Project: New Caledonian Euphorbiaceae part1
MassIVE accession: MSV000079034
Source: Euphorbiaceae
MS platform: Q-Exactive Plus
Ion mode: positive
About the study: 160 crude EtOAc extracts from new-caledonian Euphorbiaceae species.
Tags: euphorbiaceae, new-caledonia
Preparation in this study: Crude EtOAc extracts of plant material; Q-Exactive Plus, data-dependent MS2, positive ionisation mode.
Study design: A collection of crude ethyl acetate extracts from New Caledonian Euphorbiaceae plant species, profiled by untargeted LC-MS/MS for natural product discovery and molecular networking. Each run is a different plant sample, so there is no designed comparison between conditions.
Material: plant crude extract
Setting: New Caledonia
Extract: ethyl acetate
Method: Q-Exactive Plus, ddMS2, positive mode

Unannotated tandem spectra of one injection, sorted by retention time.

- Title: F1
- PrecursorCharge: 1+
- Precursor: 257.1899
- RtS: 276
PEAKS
(107.086,11)
(119.086,15)
(121.101,100)
(135.080,18)
(143.085,13)
(145.101,13)
(157.101,14)
(173.132,15)
(199.148,38)
(257.189,42)

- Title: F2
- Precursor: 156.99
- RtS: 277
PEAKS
(72.938,3)
(74.938,28)
(78.997,7)
(92.948,11)
(97.008,16)
(106.992,36)
(115.964,100)
(125.002,59)
(126.955,4)
(133.974,24)

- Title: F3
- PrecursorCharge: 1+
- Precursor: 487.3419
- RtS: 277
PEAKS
(149.096,45)
(163.111,20)
(177.128,29)
(201.164,17)
(217.159,23)
(405.315,31)
(451.320,18)
(469.331,100)
(470.334,19)
(487.342,38)

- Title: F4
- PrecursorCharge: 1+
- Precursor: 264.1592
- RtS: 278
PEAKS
(57.071,15)
(93.034,4)
(95.049,20)
(111.044,11)
(123.044,96)
(124.047,5)
(149.023,23)
(166.050,100)
(167.053,6)
(264.159,14)

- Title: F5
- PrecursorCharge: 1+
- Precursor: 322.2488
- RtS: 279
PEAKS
(69.070,9)
(81.070,12)
(93.070,15)
(153.127,8)
(168.113,41)
(170.129,6)
(186.123,31)
(212.175,71)
(304.238,20)
(322.248,100)

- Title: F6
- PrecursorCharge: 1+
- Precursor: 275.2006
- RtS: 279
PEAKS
(81.070,38)
(91.055,46)
(95.086,41)
(105.070,83)
(119.086,87)
(133.101,84)
(147.117,75)
(159.116,38)
(191.142,42)
(275.200,100)

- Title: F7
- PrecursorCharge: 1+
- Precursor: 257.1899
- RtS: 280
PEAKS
(121.101,100)
(131.086,21)
(145.101,39)
(157.101,29)
(159.117,30)
(171.117,23)
(173.133,27)
(199.149,34)
(239.179,21)
(257.190,59)

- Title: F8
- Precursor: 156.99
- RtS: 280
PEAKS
(72.938,3)
(74.938,31)
(78.997,6)
(92.948,10)
(97.008,17)
(106.992,35)
(115.964,100)
(125.003,54)
(126.955,4)
(133.975,24)

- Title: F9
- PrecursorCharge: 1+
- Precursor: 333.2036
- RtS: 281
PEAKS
(63.020,6)
(81.070,6)
(86.065,4)
(145.101,5)
(286.857,8)
(333.203,100)

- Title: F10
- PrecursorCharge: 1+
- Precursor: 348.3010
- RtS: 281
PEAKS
(60.056,5)
(69.070,13)
(81.070,12)
(84.056,2)
(95.086,4)
(135.117,3)
(153.127,3)
(212.176,100)
(213.179,7)
(348.301,32)

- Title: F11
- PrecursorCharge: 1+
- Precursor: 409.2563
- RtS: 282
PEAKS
(73.875,2)
(81.070,5)
(93.071,4)
(184.068,2)
(203.115,3)
(295.152,6)
(300.128,3)
(309.168,4)
(353.665,3)
(409.256,100)

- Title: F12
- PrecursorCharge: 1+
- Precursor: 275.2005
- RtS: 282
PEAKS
(93.070,45)
(105.070,62)
(107.086,43)
(119.086,71)
(121.101,47)
(133.101,100)
(147.117,54)
(159.117,48)
(173.132,77)
(275.200,58)

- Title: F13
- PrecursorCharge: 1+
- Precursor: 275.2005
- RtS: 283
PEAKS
(91.054,33)
(93.070,33)
(105.070,60)
(119.086,58)
(133.101,100)
(145.101,40)
(147.117,60)
(159.117,38)
(173.132,69)
(275.200,64)

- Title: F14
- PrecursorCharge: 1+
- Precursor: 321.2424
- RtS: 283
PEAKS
(95.086,39)
(109.101,37)
(153.127,45)
(171.116,31)
(175.112,47)
(227.179,51)
(257.189,31)
(267.209,34)
(285.221,100)
(303.232,38)

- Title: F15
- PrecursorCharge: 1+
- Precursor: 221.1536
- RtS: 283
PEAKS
(85.029,5)
(95.086,5)
(119.085,9)
(133.101,19)
(151.075,16)
(161.132,64)
(175.148,5)
(179.143,7)
(203.142,5)
(221.153,100)

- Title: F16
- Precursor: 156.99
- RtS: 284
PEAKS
(74.938,29)
(78.997,5)
(92.948,10)
(97.008,15)
(106.992,34)
(110.071,3)
(115.964,100)
(125.003,50)
(126.955,3)
(133.975,25)

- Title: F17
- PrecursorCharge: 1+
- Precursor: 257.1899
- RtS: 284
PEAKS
(95.086,32)
(121.101,100)
(131.085,30)
(145.101,46)
(157.101,33)
(159.116,28)
(173.132,43)
(197.132,31)
(199.148,53)
(257.190,88)

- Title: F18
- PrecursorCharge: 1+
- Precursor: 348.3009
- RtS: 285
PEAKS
(60.056,12)
(69.070,17)
(81.070,22)
(95.086,7)
(135.117,5)
(194.165,21)
(212.175,100)
(213.179,8)
(260.104,4)
(348.300,41)

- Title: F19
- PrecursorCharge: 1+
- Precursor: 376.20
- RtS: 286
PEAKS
(57.071,25)
(155.016,9)
(211.079,33)
(212.081,8)
(319.135,15)
(343.172,14)
(358.196,100)
(359.199,58)
(360.196,9)
(376.201,69)

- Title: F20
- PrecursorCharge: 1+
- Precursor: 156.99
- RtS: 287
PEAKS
(72.938,3)
(74.938,30)
(78.997,6)
(92.948,11)
(97.008,16)
(106.992,34)
(115.964,100)
(125.002,54)
(126.955,3)
(133.974,24)

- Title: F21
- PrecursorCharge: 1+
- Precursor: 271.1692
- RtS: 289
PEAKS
(93.070,28)
(109.065,77)
(135.080,53)
(145.101,29)
(169.101,34)
(171.117,81)
(195.116,98)
(211.147,44)
(213.127,100)
(271.169,29)

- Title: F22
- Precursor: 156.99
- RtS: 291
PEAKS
(72.938,3)
(74.938,30)
(78.997,5)
(92.948,10)
(97.008,13)
(106.992,29)
(113.964,3)
(115.964,100)
(125.003,46)
(133.975,22)

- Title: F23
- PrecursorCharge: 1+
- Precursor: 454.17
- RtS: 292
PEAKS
(57.962,53)
(81.070,99)
(95.086,75)
(107.085,62)
(109.102,65)
(114.092,56)
(121.101,73)
(135.070,54)
(373.159,57)
(454.170,100)

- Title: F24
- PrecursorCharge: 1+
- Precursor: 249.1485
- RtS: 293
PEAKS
(81.070,10)
(95.086,11)
(113.024,17)
(121.101,22)
(175.075,13)
(179.070,71)
(193.086,11)
(231.138,100)
(232.142,11)
(249.148,19)

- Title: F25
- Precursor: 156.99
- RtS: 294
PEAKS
(72.938,2)
(74.938,28)
(78.997,5)
(92.948,10)
(97.008,13)
(106.992,30)
(113.964,3)
(115.964,100)
(125.003,46)
(133.975,23)

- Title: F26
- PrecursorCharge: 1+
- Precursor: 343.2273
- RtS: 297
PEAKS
(64.034,62)
(93.070,100)
(105.070,52)
(107.086,61)
(119.086,59)
(133.101,56)
(145.101,68)
(157.101,66)
(171.117,53)
(240.232,48)

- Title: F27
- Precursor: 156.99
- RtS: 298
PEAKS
(74.938,29)
(78.997,5)
(92.948,11)
(97.008,13)
(106.992,31)
(110.071,3)
(115.964,100)
(125.002,47)
(126.955,2)
(133.975,24)

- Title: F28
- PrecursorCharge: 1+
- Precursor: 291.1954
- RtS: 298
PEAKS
(57.034,22)
(71.086,60)
(81.070,21)
(91.055,23)
(95.086,27)
(99.081,50)
(107.086,21)
(131.085,22)
(135.080,24)
(291.195,100)

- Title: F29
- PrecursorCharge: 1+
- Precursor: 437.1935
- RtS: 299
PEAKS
(53.921,2)
(69.070,3)
(95.050,2)
(109.101,3)
(121.101,2)
(159.117,3)
(247.971,2)
(303.119,5)
(310.750,2)
(437.191,100)

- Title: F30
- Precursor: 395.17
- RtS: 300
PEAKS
(64.909,4)
(98.097,100)
(180.175,5)
(182.154,18)
(197.202,83)
(198.185,5)
(198.205,5)
(311.118,54)
(312.120,5)
(377.353,32)

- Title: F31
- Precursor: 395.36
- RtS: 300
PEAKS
(63.991,9)
(98.097,100)
(182.154,18)
(197.201,75)
(198.205,5)
(311.117,55)
(312.121,6)
(377.353,34)
(378.356,7)
(395.364,22)

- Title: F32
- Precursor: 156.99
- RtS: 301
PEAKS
(74.938,31)
(78.998,5)
(92.949,11)
(97.008,12)
(106.992,26)
(110.072,2)
(113.964,2)
(115.964,100)
(125.003,41)
(133.975,23)

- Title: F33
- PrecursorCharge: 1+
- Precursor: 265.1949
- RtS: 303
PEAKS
(105.070,17)
(119.086,23)
(143.085,15)
(145.101,16)
(157.101,27)
(171.117,26)
(195.117,26)
(209.132,48)
(223.148,35)
(265.195,100)

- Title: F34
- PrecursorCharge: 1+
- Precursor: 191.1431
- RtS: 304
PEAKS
(64.027,30)
(107.086,37)
(109.101,43)
(121.101,28)
(131.085,45)
(135.080,34)
(145.101,38)
(147.117,20)
(173.132,100)
(191.143,64)

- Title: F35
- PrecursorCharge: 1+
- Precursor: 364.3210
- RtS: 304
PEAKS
(88.076,8)
(91.055,100)
(92.058,4)
(102.092,4)
(118.086,6)
(242.248,12)
(256.263,55)
(257.266,5)
(272.258,34)
(364.321,28)

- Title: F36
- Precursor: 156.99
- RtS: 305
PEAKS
(74.938,29)
(78.997,5)
(92.948,11)
(97.008,12)
(106.992,26)
(110.071,3)
(113.964,2)
(115.964,100)
(125.003,40)
(133.975,23)

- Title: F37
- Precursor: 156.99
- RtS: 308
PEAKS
(72.938,2)
(74.938,31)
(78.997,4)
(92.948,10)
(97.008,12)
(106.992,25)
(110.071,2)
(115.964,100)
(125.002,39)
(133.975,24)

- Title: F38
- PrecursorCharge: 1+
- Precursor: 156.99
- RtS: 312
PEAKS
(74.938,29)
(78.997,4)
(92.948,11)
(97.008,11)
(106.992,22)
(110.071,2)
(115.964,100)
(116.972,2)
(125.002,34)
(133.974,23)

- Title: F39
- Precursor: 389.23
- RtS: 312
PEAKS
(55.018,3)
(78.952,3)
(81.070,4)
(93.070,4)
(95.086,3)
(149.952,3)
(206.811,3)
(218.257,4)
(376.911,3)
(389.228,100)

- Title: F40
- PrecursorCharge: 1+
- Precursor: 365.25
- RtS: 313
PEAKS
(91.055,88)
(93.070,41)
(105.070,39)
(107.085,39)
(119.085,49)
(121.101,52)
(131.085,38)
(145.101,53)
(157.101,42)
(173.132,100)

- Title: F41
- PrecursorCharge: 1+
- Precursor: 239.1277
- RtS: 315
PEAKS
(161.096,17)
(178.098,11)
(179.070,12)
(179.107,24)
(189.091,18)
(193.122,24)
(206.093,11)
(221.117,100)
(222.120,12)
(239.127,16)

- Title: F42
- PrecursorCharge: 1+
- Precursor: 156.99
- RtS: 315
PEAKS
(74.938,29)
(78.997,3)
(92.948,11)
(97.008,10)
(106.992,22)
(110.072,2)
(115.964,100)
(125.003,33)
(133.975,22)
(142.078,5)

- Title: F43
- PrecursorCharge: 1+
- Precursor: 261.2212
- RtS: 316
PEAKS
(81.070,66)
(93.070,100)
(95.086,58)
(107.086,85)
(121.101,83)
(135.117,78)
(149.132,62)
(163.148,47)
(243.210,56)
(261.221,74)

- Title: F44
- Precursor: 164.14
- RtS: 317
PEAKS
(72.938,17)
(90.948,7)
(99.948,2)
(100.025,2)
(107.086,2)
(113.964,63)
(131.974,19)
(133.953,2)
(147.044,2)
(164.143,100)

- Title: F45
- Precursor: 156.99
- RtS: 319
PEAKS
(74.938,30)
(78.997,3)
(92.948,11)
(97.008,9)
(106.992,19)
(110.071,2)
(115.964,100)
(116.972,2)
(125.003,30)
(133.975,25)

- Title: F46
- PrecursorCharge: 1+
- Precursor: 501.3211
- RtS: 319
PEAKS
(71.050,67)
(81.070,62)
(93.070,41)
(95.086,77)
(107.086,81)
(109.102,71)
(119.086,65)
(121.101,74)
(133.101,65)
(135.117,100)

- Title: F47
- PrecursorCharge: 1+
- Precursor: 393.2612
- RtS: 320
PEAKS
(81.070,2)
(85.065,2)
(95.086,2)
(96.081,2)
(98.097,100)
(145.100,2)
(182.154,14)
(311.117,58)
(329.196,1)
(393.261,35)

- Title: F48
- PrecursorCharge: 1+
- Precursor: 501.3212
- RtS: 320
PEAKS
(71.050,63)
(81.070,80)
(95.086,93)
(107.086,87)
(109.101,100)
(119.086,77)
(121.101,85)
(133.101,79)
(135.117,98)
(147.117,68)

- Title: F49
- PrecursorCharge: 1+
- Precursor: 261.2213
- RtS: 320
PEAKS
(67.055,40)
(79.055,45)
(81.070,52)
(93.070,100)
(95.086,49)
(107.086,79)
(121.101,69)
(135.117,47)
(149.132,34)
(261.221,40)

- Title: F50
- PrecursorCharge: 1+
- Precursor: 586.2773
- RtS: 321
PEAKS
(153.039,5)
(166.047,2)
(181.058,6)
(224.076,3)
(237.084,12)
(293.195,5)
(391.257,100)
(392.260,9)
(506.284,32)
(507.287,6)

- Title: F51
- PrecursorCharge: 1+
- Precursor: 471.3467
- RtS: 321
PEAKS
(119.086,17)
(121.101,24)
(133.101,14)
(161.096,33)
(175.148,17)
(185.132,20)
(203.143,57)
(213.127,33)
(231.138,100)
(233.153,30)

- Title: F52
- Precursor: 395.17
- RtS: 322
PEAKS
(57.070,3)
(85.065,1)
(96.081,1)
(98.097,100)
(99.100,3)
(182.154,17)
(294.090,1)
(311.117,52)
(312.118,5)
(395.172,3)

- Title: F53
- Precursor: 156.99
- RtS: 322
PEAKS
(74.938,29)
(78.998,3)
(92.948,11)
(97.008,8)
(106.992,18)
(110.071,2)
(115.964,100)
(116.972,2)
(125.003,28)
(133.975,24)

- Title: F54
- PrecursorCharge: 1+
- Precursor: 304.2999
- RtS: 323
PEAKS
(58.066,34)
(91.055,100)
(92.058,3)
(153.018,2)
(212.237,60)
(213.240,5)
(226.894,1)
(231.065,2)
(245.151,3)
(304.300,70)

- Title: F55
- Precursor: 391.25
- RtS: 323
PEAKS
(57.071,11)
(71.086,15)
(81.070,4)
(149.023,100)
(150.027,5)
(167.034,3)
(256.166,3)
(391.245,26)

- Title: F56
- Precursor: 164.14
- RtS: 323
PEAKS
(64.029,4)
(72.938,15)
(90.948,6)
(100.025,3)
(107.086,3)
(113.964,58)
(121.101,2)
(131.974,18)
(133.953,2)
(164.143,100)

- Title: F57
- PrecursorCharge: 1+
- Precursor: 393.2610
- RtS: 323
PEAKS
(57.070,4)
(81.070,4)
(85.065,1)
(98.097,100)
(109.102,1)
(182.154,15)
(194.128,2)
(294.090,2)
(311.117,55)
(393.260,16)

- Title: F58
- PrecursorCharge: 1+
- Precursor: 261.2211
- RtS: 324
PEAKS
(67.055,45)
(79.055,53)
(81.070,55)
(93.070,100)
(95.086,53)
(107.086,75)
(121.101,69)
(135.117,53)
(149.132,36)
(261.221,42)

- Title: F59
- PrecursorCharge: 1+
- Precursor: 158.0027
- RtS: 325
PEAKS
(55.935,27)
(74.938,34)
(76.933,21)
(97.008,30)
(106.992,65)
(115.964,97)
(117.959,71)
(125.002,100)
(128.951,31)
(133.974,23)

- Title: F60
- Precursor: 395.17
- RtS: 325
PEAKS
(57.070,1)
(85.065,2)
(96.081,2)
(98.097,100)
(99.100,3)
(182.154,15)
(293.107,1)
(294.090,1)
(311.117,53)
(312.119,5)

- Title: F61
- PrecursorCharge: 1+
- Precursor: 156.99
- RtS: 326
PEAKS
(74.938,29)
(78.997,3)
(92.948,10)
(97.008,8)
(106.992,19)
(110.071,2)
(115.964,100)
(116.972,2)
(125.002,29)
(133.974,23)

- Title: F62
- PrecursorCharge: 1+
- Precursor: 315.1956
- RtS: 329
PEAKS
(60.045,12)
(64.955,8)
(140.119,10)
(147.082,7)
(187.113,100)
(188.117,8)
(199.113,11)
(213.129,10)
(227.145,9)
(315.197,22)

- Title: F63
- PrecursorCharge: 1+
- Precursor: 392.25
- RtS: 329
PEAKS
(57.071,12)
(71.087,10)
(91.055,3)
(105.071,4)
(107.087,3)
(119.086,5)
(149.024,100)
(150.028,10)
(157.102,3)
(392.250,46)

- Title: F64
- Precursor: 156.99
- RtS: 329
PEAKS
(74.938,29)
(78.998,3)
(92.949,11)
(97.008,8)
(106.993,17)
(110.072,2)
(115.965,100)
(116.972,2)
(125.003,25)
(133.975,24)

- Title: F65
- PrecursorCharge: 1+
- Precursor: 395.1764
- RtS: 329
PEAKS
(57.071,4)
(69.071,4)
(81.071,6)
(95.086,6)
(96.081,4)
(98.097,100)
(109.102,4)
(182.155,16)
(311.119,54)
(312.122,5)

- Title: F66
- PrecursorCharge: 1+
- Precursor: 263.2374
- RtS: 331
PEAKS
(67.055,66)
(69.071,21)
(81.070,100)
(93.070,21)
(95.086,96)
(109.102,62)
(121.102,24)
(123.117,28)
(245.227,25)
(263.237,27)

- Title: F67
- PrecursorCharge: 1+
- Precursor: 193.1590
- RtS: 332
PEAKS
(69.071,37)
(95.086,29)
(107.086,36)
(109.065,75)
(119.086,33)
(123.117,39)
(133.101,33)
(135.117,60)
(175.148,71)
(193.159,100)

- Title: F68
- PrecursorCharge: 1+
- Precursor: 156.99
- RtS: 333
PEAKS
(64.026,2)
(74.938,29)
(78.998,2)
(92.949,10)
(97.008,7)
(106.992,14)
(115.964,100)
(116.972,2)
(125.003,23)
(133.975,23)

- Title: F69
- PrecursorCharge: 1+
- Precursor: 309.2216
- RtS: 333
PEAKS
(93.070,66)
(95.050,48)
(95.086,44)
(105.070,46)
(119.086,52)
(121.101,100)
(133.101,43)
(145.101,60)
(159.117,36)
(309.222,35)

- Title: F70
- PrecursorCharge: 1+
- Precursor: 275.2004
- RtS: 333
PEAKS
(67.055,51)
(79.055,43)
(93.070,38)
(105.070,59)
(107.086,48)
(119.086,54)
(133.101,68)
(147.117,57)
(149.096,100)
(275.200,56)

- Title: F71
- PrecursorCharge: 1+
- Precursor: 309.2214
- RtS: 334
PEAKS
(93.070,58)
(95.049,47)
(95.086,39)
(105.070,43)
(107.086,39)
(119.086,50)
(121.101,100)
(145.101,47)
(157.101,35)
(159.117,36)

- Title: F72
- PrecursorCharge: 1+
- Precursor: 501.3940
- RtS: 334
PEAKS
(81.070,19)
(95.086,30)
(107.086,33)
(109.101,20)
(121.101,37)
(123.117,69)
(135.117,58)
(149.132,27)
(163.112,100)
(227.179,18)

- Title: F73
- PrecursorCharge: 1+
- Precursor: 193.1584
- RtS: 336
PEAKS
(64.041,46)
(69.070,31)
(95.086,44)
(107.086,46)
(109.065,100)
(119.086,33)
(133.101,36)
(135.116,64)
(175.148,72)
(193.158,76)

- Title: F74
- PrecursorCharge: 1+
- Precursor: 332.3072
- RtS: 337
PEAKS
(60.057,100)
(67.055,1)
(69.071,32)
(72.056,9)
(81.071,57)
(95.086,14)
(137.133,7)
(196.181,24)
(285.854,3)
(332.307,9)

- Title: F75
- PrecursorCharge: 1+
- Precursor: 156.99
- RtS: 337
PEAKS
(74.938,30)
(78.998,3)
(92.949,10)
(97.008,7)
(106.993,16)
(110.072,2)
(115.965,100)
(116.972,2)
(125.003,24)
(133.975,23)

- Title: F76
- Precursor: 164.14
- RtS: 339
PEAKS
(72.938,15)
(90.948,7)
(100.025,3)
(105.034,2)
(107.086,2)
(113.964,61)
(115.943,2)
(119.086,2)
(131.974,17)
(164.143,100)

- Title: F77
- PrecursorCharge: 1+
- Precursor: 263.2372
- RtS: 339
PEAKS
(67.055,71)
(81.070,100)
(83.086,27)
(93.070,21)
(95.086,98)
(109.101,67)
(121.101,21)
(123.117,31)
(245.226,28)
(263.237,23)

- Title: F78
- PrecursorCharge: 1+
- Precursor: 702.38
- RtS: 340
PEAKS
(185.042,1)
(259.079,2)
(347.095,7)
(348.097,1)
(539.319,100)
(540.322,52)
(541.327,5)
(702.375,59)

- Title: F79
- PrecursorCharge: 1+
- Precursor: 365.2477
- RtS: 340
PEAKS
(95.086,84)
(107.086,79)
(109.101,66)
(119.086,100)
(121.101,96)
(133.101,72)
(145.101,97)
(157.101,61)
(159.117,64)
(197.132,56)

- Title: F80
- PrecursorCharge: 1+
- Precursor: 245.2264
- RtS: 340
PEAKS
(81.070,45)
(93.070,41)
(95.086,60)
(119.086,39)
(121.101,58)
(133.101,65)
(147.117,46)
(161.132,80)
(175.148,47)
(245.226,100)

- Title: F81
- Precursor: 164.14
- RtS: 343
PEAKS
(67.055,2)
(72.938,16)
(81.070,2)
(90.948,6)
(100.025,2)
(107.086,2)
(113.964,65)
(131.974,19)
(133.953,2)
(164.143,100)

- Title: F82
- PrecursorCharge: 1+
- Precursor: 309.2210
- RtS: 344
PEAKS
(81.070,61)
(93.070,76)
(95.049,71)
(95.086,69)
(105.070,61)
(119.086,85)
(121.101,100)
(133.101,70)
(145.101,69)
(159.117,52)

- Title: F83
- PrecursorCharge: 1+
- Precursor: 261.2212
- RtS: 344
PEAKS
(79.055,54)
(81.070,72)
(93.070,100)
(95.086,71)
(107.086,87)
(121.101,88)
(135.117,82)
(149.132,66)
(243.210,67)
(261.221,70)

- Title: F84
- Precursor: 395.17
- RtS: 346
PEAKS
(57.070,4)
(64.912,1)
(64.915,4)
(96.081,3)
(98.097,100)
(99.100,4)
(182.154,15)
(311.117,58)
(312.119,5)
(395.173,3)

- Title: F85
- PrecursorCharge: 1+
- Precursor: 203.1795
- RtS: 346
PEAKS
(81.070,28)
(84.960,24)
(95.086,39)
(105.070,70)
(109.101,38)
(119.086,40)
(133.101,39)
(147.117,100)
(161.132,29)
(203.179,75)

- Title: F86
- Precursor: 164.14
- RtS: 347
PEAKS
(55.935,2)
(72.938,16)
(81.070,2)
(90.948,8)
(93.070,2)
(100.025,3)
(107.086,2)
(113.964,57)
(131.974,18)
(164.143,100)

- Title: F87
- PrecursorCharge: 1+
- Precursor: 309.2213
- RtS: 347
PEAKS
(81.070,40)
(93.070,47)
(95.049,33)
(105.070,47)
(107.086,44)
(119.086,46)
(121.101,100)
(133.101,46)
(145.101,34)
(309.220,36)

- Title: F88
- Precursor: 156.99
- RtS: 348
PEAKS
(74.938,28)
(78.997,2)
(92.948,10)
(97.008,5)
(106.992,11)
(115.964,100)
(116.973,2)
(125.003,16)
(133.975,23)
(156.990,2)

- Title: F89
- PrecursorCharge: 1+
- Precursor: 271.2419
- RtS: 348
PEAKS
(81.070,74)
(95.086,56)
(109.101,46)
(119.086,43)
(121.101,49)
(147.117,47)
(175.148,65)
(189.164,43)
(215.179,48)
(271.242,100)

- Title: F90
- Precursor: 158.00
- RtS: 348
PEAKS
(74.938,36)
(76.933,23)
(97.008,20)
(106.992,44)
(115.964,100)
(117.960,72)
(125.003,67)
(128.951,18)
(133.975,24)
(135.970,17)

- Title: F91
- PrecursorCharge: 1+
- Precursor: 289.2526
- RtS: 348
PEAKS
(81.070,31)
(95.086,43)
(107.086,14)
(109.101,19)
(135.117,17)
(139.112,58)
(151.148,18)
(153.127,100)
(271.242,48)
(289.252,44)

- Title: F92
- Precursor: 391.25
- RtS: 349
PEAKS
(57.071,12)
(69.070,1)
(71.086,16)
(81.070,2)
(93.070,1)
(95.086,2)
(149.023,100)
(150.027,5)
(167.034,2)
(391.246,11)

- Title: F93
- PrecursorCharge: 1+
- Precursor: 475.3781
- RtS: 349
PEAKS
(95.086,37)
(107.085,47)
(109.101,43)
(121.101,43)
(125.096,68)
(133.101,52)
(135.117,36)
(147.117,68)
(187.148,35)
(205.158,100)

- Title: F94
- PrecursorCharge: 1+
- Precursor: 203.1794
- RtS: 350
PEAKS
(81.070,30)
(84.960,33)
(95.086,47)
(105.070,71)
(109.101,46)
(119.085,46)
(133.101,61)
(147.117,100)
(161.132,34)
(203.179,95)

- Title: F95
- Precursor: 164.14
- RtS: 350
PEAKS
(72.938,14)
(90.948,6)
(100.025,2)
(105.034,5)
(107.086,2)
(113.964,58)
(121.101,2)
(131.974,18)
(154.990,2)
(164.143,100)

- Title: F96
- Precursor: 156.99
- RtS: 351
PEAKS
(74.938,29)
(78.997,2)
(92.948,11)
(97.008,5)
(106.992,10)
(115.964,100)
(116.972,2)
(125.003,17)
(133.975,24)
(156.991,2)

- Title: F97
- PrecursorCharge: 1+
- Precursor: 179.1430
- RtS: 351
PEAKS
(67.055,83)
(79.055,60)
(81.070,100)
(91.055,39)
(93.070,51)
(95.086,90)
(97.065,40)
(119.086,42)
(155.975,38)
(179.143,83)

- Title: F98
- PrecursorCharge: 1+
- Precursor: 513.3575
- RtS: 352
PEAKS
(95.086,60)
(107.086,60)
(121.101,86)
(133.101,59)
(135.117,74)
(147.117,74)
(159.117,64)
(161.132,55)
(173.132,87)
(233.153,100)

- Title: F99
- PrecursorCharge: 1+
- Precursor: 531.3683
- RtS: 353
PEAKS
(63.966,36)
(63.970,45)
(95.086,50)
(107.086,38)
(109.101,36)
(121.101,46)
(135.117,71)
(159.117,43)
(173.132,39)
(233.154,100)

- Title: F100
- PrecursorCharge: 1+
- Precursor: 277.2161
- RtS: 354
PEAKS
(67.055,29)
(79.055,44)
(81.070,44)
(93.070,100)
(95.086,34)
(107.086,65)
(121.101,43)
(135.117,52)
(149.132,22)
(235.169,43)
